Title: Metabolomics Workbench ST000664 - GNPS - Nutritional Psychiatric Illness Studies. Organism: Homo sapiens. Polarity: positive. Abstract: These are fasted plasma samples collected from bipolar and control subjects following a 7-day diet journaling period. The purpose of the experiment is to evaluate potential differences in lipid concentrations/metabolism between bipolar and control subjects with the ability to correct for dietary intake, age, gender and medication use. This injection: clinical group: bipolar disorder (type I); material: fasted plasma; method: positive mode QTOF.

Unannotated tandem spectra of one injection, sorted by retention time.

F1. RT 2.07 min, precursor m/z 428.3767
59.0634:822 271.1517:258 307.1810:128 308.2015:300 368.1934:158 369.2079:439 375.3277:277 393.3365:659 411.3401:550 428.3805:999

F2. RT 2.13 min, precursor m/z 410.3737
59.0626:455 149.0231:376 167.0338:43 261.1510:41 279.1628:35 352.3214:20 375.2487:24 393.2277:125 393.3196:31 410.3742:999

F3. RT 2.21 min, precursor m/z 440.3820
89.0605:112 133.0865:112 134.0898:85 177.1128:57 239.1471:245 240.1531:335 241.1534:447 423.3531:376 423.3891:39 440.3856:999

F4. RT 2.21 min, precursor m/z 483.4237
89.0605:226 90.0655:77 133.0855:304 134.0910:70 177.1099:147 178.1147:96 240.1569:75 283.1758:997 284.1801:999 466.3802:673

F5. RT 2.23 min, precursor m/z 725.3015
116.9677:101 134.9762:16 152.9900:11 195.0357:999 217.0130:11 531.2499:11 531.2822:50 725.2953:692

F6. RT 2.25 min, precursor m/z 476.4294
83.0885:28 100.1133:313 195.1196:38 295.1865:26 295.2013:31 296.1942:108 356.2231:46 441.3614:64 441.3876:38 476.4286:999

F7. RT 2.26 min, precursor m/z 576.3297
119.0852:248 133.0659:52 135.0797:18 235.1459:16 263.1280:114 307.1180:34 397.2008:84 411.1791:33 531.2708:627 576.3256:999

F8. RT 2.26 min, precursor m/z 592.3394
59.0630:106 277.2137:43 279.2354:35 475.3845:29 531.2717:32 532.1658:60 551.4332:38 557.4573:307 575.4644:144 592.3362:999

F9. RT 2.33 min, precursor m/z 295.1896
56.9695:109 71.9524:74 116.9679:626 117.9694:78 134.9763:57 162.0936:58 195.0355:999 196.0386:317 197.0787:77 237.0840:551

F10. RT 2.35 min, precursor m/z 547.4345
146.9809:142 232.9850:138 342.3049:159 427.0114:315 487.0284:171 487.2924:259 488.2840:999 489.2101:156 489.2319:114 547.4306:356

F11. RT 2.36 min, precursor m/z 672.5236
89.0619:25 133.0863:55 177.1131:36 295.1955:24 459.2797:224 489.3568:35 552.4350:35 612.4545:28 613.3477:40 672.5218:999

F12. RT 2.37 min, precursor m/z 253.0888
59.0634:420 88.9365:25 92.9312:12 114.9532:29 116.9685:715 134.9776:73 152.9893:20 195.0366:999 253.0907:76
